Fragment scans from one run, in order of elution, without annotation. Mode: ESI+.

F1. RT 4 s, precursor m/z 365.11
data <- data.frame(productMz = c(106.054, 185.009, 201.068, 203.041, 204.039, 246.877, 248.104, 272.302, 273.268, 274.243, 275.247, 281.306, 305.089, 306.108, 312.379, 335.197, 345.193, 346.416, 347.136, 348.146, 349.156, 354.333),
  y = c(88, 143, 213, 999, 62, 105, 48, 42, 251, 98, 140, 42, 724, 72, 45, 47, 150, 156, 561, 205, 49, 61))

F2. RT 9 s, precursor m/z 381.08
data <- data.frame(productMz = c(201.157, 217.064, 247.070, 272.228, 281.119, 289.238, 290.130, 291.318, 321.071, 323.023, 336.037, 336.945, 345.176, 349.137, 361.135, 362.139, 363.183, 364.227, 365.307, 367.078, 370.026, 370.970),
  y = c(120, 149, 173, 136, 107, 126, 342, 164, 129, 132, 107, 108, 159, 187, 496, 684, 999, 656, 106, 156, 136, 285))

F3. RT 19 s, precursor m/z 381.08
data <- data.frame(productMz = c(217.086, 235.199, 247.067, 281.156, 289.254, 290.172, 291.291, 321.047, 321.974, 323.030, 335.019, 336.048, 345.137, 349.054, 351.322, 361.226, 362.202, 363.127, 364.129, 365.117, 367.140, 371.403),
  y = c(175, 115, 216, 115, 116, 397, 168, 132, 141, 177, 150, 170, 113, 212, 125, 627, 661, 999, 614, 160, 184, 138))

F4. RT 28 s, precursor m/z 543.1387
data <- data.frame(productMz = c(244.106, 281.194, 347.197, 353.285, 362.987, 365.148, 379.148, 380.361, 381.166, 426.260, 450.938, 452.187, 453.304, 500.333, 509.243, 510.458, 511.423, 523.306, 524.254, 525.184, 526.249, 527.336),
  y = c(69, 53, 53, 74, 59, 81, 73, 47, 109, 59, 76, 999, 109, 48, 52, 57, 55, 290, 272, 298, 236, 74))

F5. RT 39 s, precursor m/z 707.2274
data <- data.frame(productMz = c(293.258, 365.154, 366.191, 525.020, 530.725, 565.969, 607.058, 616.502, 619.609, 623.498, 663.764, 665.263, 667.536, 670.441, 671.590, 672.561, 676.236, 678.536, 685.483, 687.619, 689.459, 690.878),
  y = c(199, 999, 232, 256, 398, 255, 227, 288, 199, 323, 205, 190, 551, 199, 889, 264, 247, 260, 357, 250, 219, 264))

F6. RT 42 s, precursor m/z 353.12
data <- data.frame(productMz = c(170.077, 191.131, 203.205, 218.234, 248.024, 261.271, 261.973, 275.265, 291.209, 293.048, 294.022, 295.006, 305.235, 308.371, 311.217, 319.034, 320.191, 321.243, 335.147, 336.189, 337.145, 338.087),
  y = c(87, 56, 82, 63, 148, 384, 100, 408, 78, 153, 69, 143, 79, 69, 103, 999, 121, 818, 201, 167, 714, 124))

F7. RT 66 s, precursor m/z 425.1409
data <- data.frame(productMz = c(213.143, 261.236, 293.142, 294.136, 310.161, 321.089, 332.938, 334.151, 335.231, 336.294, 344.219, 345.261, 365.152, 366.944, 381.127, 387.048, 405.188, 406.175, 407.169, 408.121, 409.175, 414.002),
  y = c(181, 110, 181, 145, 173, 112, 126, 314, 305, 553, 112, 382, 184, 455, 161, 122, 831, 999, 636, 526, 402, 170))

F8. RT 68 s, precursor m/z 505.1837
data <- data.frame(productMz = c(118.140, 281.083, 325.077, 341.199, 387.203, 389.237, 413.024, 413.911, 414.994, 443.209, 460.335, 469.247, 471.159, 472.246, 473.233, 485.255, 486.314, 487.306, 488.193, 491.411, 492.222, 493.989),
  y = c(88, 134, 111, 48, 95, 51, 48, 87, 93, 61, 47, 60, 90, 134, 67, 500, 386, 357, 247, 94, 51, 999))

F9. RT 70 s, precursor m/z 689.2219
data <- data.frame(productMz = c(347.207, 365.157, 509.179, 510.224, 511.262, 515.941, 516.959, 527.161, 528.196, 582.297, 583.322, 597.344, 599.271, 629.214, 630.194, 631.219, 659.322, 669.240, 670.323, 671.262, 672.268, 673.284),
  y = c(166, 190, 893, 195, 44, 131, 71, 653, 143, 161, 41, 67, 61, 999, 254, 55, 44, 162, 151, 315, 147, 45))

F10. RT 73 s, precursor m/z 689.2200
data <- data.frame(productMz = c(346.306, 347.168, 365.171, 434.494, 509.185, 510.194, 515.546, 516.440, 527.199, 528.214, 529.212, 582.345, 597.112, 598.045, 599.231, 629.210, 630.240, 631.295, 669.262, 670.516, 671.328, 672.279),
  y = c(38, 141, 176, 48, 929, 190, 82, 77, 614, 136, 42, 144, 64, 42, 59, 999, 237, 60, 152, 214, 273, 125))

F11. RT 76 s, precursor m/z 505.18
data <- data.frame(productMz = c(118.057, 272.215, 281.105, 324.996, 387.197, 414.271, 415.234, 469.366, 471.170, 472.233, 473.285, 485.263, 486.296, 487.256, 488.198, 489.463, 491.433, 493.912),
  y = c(30, 43, 64, 76, 44, 33, 41, 33, 43, 69, 33, 270, 193, 210, 129, 147, 85, 999))

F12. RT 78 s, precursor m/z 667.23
data <- data.frame(productMz = c(324.254, 325.180, 353.125, 354.201, 429.037, 463.236, 475.205, 486.815, 494.523, 509.163, 510.180, 576.310, 607.377, 629.511, 630.433, 635.240, 636.250, 647.271, 648.264, 649.274, 650.269, 651.301),
  y = c(176, 331, 630, 135, 160, 154, 196, 999, 200, 514, 142, 126, 382, 123, 174, 152, 136, 689, 913, 652, 342, 285))

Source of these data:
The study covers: Streptomyces cattleya RLe1, Streptomyces mobaraensis RLe3, Streptomyces albospinus RLe7, Kitsatospora nipponensis RLe10
Instrument: Thermo Finnigan LTQ-FT-ICR
Preparation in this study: Colonies excised from agar plates, extracted with ACN/MeOH or ACN/water (with or without formic acid), sonicated, centrifuged; UPLC C18 coupled to MicrOTOF-QII, positive ESI, data-dependent MS/MS.
Extract: acetonitrile:methanol 1:1
Treatment: co-culture of RLe1 and RLe10
Medium: ISP-2 agar
Project: Lychnophora Endophytes Coculture 01
Accession: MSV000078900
